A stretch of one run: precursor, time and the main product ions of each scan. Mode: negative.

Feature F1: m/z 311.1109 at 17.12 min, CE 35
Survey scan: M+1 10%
128.9486 100

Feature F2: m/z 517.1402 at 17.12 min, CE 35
508.1378 100
305.0480 73
233.2275 61
437.0335 55
383.0328 53
499.1254 45
453.9384 44
293.2993 10

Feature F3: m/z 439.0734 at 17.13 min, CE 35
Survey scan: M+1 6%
305.1770 100
341.1541 76
334.8249 59
421.1261 35
308.2635 32
395.1715 31
259.2513 30
191.0478 27
240.9957 26
350.7866 24
393.1297 22
392.0140 19
394.4723 18
297.1431 17
378.9207 17
270.8495 16
397.1501 13
307.1563 13

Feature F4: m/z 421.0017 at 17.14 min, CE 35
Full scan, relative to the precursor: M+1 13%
191.0736 100
402.9507 7
316.8847 6

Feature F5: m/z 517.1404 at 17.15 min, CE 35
463.0901 100
429.2266 88
499.2685 37
298.8700 31
423.1957 30
174.8401 26
308.9141 25
413.1187 21
454.9069 18
368.0584 14
419.1036 12

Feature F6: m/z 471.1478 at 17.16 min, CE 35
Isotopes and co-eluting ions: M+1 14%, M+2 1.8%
342.1319 100
343.1740 80
341.2667 30
426.9810 9
429.2579 4

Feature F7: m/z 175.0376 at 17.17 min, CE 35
114.9951 100
112.9324 8
70.9518 8
129.0158 6
130.9794 6
84.9577 5

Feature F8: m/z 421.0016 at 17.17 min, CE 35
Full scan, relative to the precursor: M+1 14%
191.0418 100
403.1050 10
317.2135 5

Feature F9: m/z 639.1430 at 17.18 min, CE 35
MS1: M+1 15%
297.1166 100
593.1396 12
620.5678 5
549.2477 5

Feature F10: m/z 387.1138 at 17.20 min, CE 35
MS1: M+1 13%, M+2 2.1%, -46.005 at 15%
341.1967 100

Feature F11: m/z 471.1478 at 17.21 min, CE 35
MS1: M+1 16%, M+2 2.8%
342.1931 100
341.1925 59
343.2246 56
426.9801 5

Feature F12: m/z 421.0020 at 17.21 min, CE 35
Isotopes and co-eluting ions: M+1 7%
191.0418 100
403.1940 8
317.0165 6
291.1072 5
331.1060 5

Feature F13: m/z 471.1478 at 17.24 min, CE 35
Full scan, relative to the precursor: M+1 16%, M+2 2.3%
341.1324 100

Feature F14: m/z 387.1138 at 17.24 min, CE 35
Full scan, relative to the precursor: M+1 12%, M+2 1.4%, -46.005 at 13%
341.1470 100

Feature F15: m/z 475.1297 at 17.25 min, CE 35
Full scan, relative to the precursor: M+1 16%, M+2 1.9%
457.0199 100
344.1599 74
341.0879 65
345.2108 61
343.0594 55
395.2478 35
413.1679 21
342.2892 17
326.9428 17
324.9617 16
455.2297 16
301.3266 16
443.3099 15
427.4855 14
312.8936 13
370.9675 12
414.8443 11
385.2129 10

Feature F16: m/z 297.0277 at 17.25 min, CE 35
128.9638 100

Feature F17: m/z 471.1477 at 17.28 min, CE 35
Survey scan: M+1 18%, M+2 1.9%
341.1886 100

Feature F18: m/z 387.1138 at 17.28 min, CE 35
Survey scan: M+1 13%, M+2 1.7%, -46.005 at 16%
341.1609 100

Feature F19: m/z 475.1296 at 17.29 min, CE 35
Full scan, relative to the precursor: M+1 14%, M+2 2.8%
456.9763 100
345.0996 47
430.8943 27
326.9146 22
385.0251 21
133.0460 19
306.7203 16
343.0926 15
371.1409 14
379.0126 12
299.1458 11
263.0805 11
346.9572 8
388.7966 8
313.2656 7
338.7454 5
458.1609 5
300.7079 5

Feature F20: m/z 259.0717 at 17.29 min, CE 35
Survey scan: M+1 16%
129.9740 100
128.9844 77
214.0249 5

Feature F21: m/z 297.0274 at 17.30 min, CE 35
128.9551 100

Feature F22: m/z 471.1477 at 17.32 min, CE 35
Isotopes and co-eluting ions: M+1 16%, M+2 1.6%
341.2107 100

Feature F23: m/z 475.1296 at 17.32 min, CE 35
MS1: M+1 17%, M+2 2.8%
456.9076 100
344.2009 74
371.1331 41
431.2051 35
385.2297 34
345.0771 24
342.1549 24
343.3583 19
340.7402 15
327.3235 15
394.8841 14
307.1275 13
444.8914 12
455.3904 12
347.0961 10
441.2926 9
418.9685 8
372.3059 8

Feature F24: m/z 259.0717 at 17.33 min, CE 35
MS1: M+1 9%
129.9572 100
128.9757 95
216.0305 6
214.1154 4

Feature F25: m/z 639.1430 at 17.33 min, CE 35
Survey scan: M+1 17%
297.1194 100
331.0142 14
621.9294 13
509.1125 12
593.0160 8
471.2625 6
551.2076 5
458.1016 5

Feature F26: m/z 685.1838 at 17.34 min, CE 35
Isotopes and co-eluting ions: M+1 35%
667.1816 100
625.1272 28
521.1440 18
581.4403 13
539.2465 9
345.1016 8
555.1747 5
343.0573 5
321.1005 5

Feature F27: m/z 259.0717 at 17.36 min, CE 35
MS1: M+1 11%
128.9974 100
130.0288 85

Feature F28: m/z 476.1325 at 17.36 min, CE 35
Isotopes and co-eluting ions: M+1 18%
342.0766 100
458.0233 54
356.2411 36
347.4109 29
345.3488 21
371.9127 19
346.1714 18
431.8497 16
369.7934 15
309.1677 14
330.3133 14
457.0574 13
207.9114 12
244.9870 11
269.1551 11
266.0924 8
410.0340 7
414.0112 7

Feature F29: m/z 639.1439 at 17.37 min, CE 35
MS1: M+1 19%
296.9792 100

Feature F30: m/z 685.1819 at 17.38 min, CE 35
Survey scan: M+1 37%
667.2879 100
625.1622 35
581.3621 31
521.3201 21
342.9946 15
345.0319 9
302.9979 9
321.1268 7
363.2017 6
539.1909 6
537.2853 5
551.1689 4
217.0778 4
555.1022 4

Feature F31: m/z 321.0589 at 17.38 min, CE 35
303.0756 100
172.9614 17
261.0175 7
275.1408 5

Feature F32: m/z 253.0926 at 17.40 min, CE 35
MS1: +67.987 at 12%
234.9649 100
207.0265 79
209.0080 33
165.0421 28
191.0990 17
167.1408 14
133.1127 11
137.0515 11
237.0254 10
102.9467 10
97.0680 6

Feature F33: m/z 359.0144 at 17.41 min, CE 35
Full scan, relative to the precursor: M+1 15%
190.9779 100
313.1329 56
298.9688 4

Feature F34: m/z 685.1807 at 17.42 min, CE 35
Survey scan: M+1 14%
667.1928 100
625.2600 34
521.1635 26
343.0250 15
581.3011 14
539.2370 9
302.8287 5

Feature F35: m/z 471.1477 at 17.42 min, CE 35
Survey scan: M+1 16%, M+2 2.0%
342.1438 100
341.1786 53
343.1896 49

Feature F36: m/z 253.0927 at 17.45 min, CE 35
207.0235 100
208.9039 87
191.1174 82
235.0938 64
165.0394 50
211.1747 46
166.8984 43
238.1067 36
147.0346 17
225.8273 16
89.0030 12
161.0856 11
222.7482 10
192.8208 9
138.0266 9
151.0506 8
115.0934 5

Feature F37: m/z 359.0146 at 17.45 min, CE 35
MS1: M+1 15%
190.9873 100
313.0113 67
299.0778 4

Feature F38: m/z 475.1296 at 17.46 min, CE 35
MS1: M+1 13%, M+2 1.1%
346.2430 100
271.2410 97
458.0424 79
357.1354 61
386.0376 60
326.0862 58
345.3040 55
433.1994 47
343.4028 44
430.0647 35
207.9419 26
275.0989 18
342.2668 16
341.0190 14

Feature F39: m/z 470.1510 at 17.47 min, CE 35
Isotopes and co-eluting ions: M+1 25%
341.2215 100
452.3499 10
423.9763 6
383.2429 5
411.1444 5

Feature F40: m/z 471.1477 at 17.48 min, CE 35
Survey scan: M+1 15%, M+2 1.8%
341.1469 100
342.1282 8

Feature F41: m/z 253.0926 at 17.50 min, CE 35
207.2065 100
191.2240 56
167.1243 16
193.1720 11
208.9237 10
235.1257 10
225.2155 10
86.9518 6
209.9706 5

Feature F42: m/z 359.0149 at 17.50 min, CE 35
191.0544 100
313.1111 56
299.0868 6

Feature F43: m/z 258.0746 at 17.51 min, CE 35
128.0447 100
129.0452 93
214.0821 9
168.0219 8
186.0448 6
195.9814 6

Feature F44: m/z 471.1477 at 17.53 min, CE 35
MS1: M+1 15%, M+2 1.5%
341.1485 100
342.2686 7

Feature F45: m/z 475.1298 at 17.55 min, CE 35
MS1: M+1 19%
414.1461 100
386.0082 97
377.9645 93
342.0199 90
458.0001 72
346.1335 62
344.9869 46
432.0329 39
370.0045 33
300.8882 13
300.2237 12

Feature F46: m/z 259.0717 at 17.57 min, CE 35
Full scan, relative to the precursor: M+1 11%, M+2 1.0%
128.9236 100

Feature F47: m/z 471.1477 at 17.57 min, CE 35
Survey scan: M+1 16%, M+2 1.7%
341.1831 100
342.2789 11

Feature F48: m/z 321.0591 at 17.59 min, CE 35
303.0312 100
172.9755 21
128.8724 5
260.9791 4
191.0117 4

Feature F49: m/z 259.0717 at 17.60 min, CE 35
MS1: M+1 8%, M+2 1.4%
128.9576 100

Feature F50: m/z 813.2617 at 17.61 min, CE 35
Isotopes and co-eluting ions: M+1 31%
684.1856 100
769.8905 36
792.9463 17
767.1118 17

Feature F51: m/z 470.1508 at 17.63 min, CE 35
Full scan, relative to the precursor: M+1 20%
341.1449 100
384.3463 14
453.1514 6
339.1675 6
441.1381 5
453.9691 5
297.7802 5
340.0638 4

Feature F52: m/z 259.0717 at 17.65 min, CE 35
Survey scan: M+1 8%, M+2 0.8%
128.9088 100

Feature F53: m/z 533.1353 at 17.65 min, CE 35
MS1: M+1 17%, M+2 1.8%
514.9800 100
190.9903 87
427.0735 35
221.1243 17
385.3000 15
461.2977 15
280.9439 9

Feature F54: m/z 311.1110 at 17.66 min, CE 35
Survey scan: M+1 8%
128.9419 100

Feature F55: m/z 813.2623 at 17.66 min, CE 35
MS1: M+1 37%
470.9879 100
722.5330 67
709.0148 49
683.2612 38
685.0986 19

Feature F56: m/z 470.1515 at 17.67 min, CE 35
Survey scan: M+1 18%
341.2597 100
384.1418 5

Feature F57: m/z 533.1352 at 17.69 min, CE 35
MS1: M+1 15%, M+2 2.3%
515.0681 100
403.0374 61
190.9252 58
429.1810 52
382.9604 44
461.2131 38
341.2467 32
486.9463 26
281.2115 14
465.1664 13
327.1299 13

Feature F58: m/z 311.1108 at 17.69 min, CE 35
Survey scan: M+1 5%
128.9340 100

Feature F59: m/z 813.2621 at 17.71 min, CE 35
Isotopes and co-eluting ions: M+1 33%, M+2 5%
471.4336 100
324.5435 47

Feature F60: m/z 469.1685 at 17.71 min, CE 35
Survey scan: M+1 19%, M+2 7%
339.0357 100
383.2732 64
425.0683 22
423.1371 10
132.8978 9
286.9603 8
240.9713 7
309.2157 6
397.1664 6

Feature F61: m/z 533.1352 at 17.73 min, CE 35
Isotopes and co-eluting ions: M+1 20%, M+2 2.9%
403.2449 100
445.2418 49
470.8609 24
489.2335 9
513.2413 8
487.2524 5

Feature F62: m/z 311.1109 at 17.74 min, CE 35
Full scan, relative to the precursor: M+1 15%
128.9594 100

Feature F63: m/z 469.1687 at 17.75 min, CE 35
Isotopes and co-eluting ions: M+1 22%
339.1569 100
383.1756 50
425.1109 18
178.9683 9
423.4967 9
301.1435 6
321.1804 6
408.9889 6
298.2858 5
324.1089 5
369.1788 5

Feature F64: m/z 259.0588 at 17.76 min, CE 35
128.9453 100

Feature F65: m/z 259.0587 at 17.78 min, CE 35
128.9449 100

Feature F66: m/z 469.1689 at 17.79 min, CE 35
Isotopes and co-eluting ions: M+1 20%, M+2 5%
339.2315 100
383.1568 42
240.9809 27
301.0396 25
425.0915 24
389.3497 12
371.0815 7
383.8658 6
309.2292 5
287.0418 5
321.0731 4

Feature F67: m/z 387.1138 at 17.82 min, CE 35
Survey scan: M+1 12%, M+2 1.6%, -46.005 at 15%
341.1577 100

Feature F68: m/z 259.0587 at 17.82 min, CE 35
128.9586 100

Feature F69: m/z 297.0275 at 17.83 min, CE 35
129.0547 100

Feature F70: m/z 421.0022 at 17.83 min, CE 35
191.0697 100
317.0784 11
403.0135 9

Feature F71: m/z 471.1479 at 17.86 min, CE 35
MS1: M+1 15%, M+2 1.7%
341.2353 100

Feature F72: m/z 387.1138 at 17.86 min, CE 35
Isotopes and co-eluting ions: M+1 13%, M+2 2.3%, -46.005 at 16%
341.1747 100

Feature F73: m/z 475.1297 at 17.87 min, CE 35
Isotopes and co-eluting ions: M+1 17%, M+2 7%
456.9141 100
345.2310 24
385.2835 15
371.1099 14
428.9206 12
344.0570 12
395.2316 11
431.2769 10
341.2520 6

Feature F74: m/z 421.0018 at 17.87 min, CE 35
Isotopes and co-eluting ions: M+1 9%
191.0157 100
403.1535 12
317.0315 6
375.0750 6

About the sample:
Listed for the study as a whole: Petroselinum crispum, blank sample
MS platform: LTQ-FT (Thermo Fisher Scientific)
This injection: organism: Petroselinum crispum; cultivar: Paramount; tissue: root; treatment: cultivation shelf grown, 15N labeled
Study: LC-MS analysis of parsley
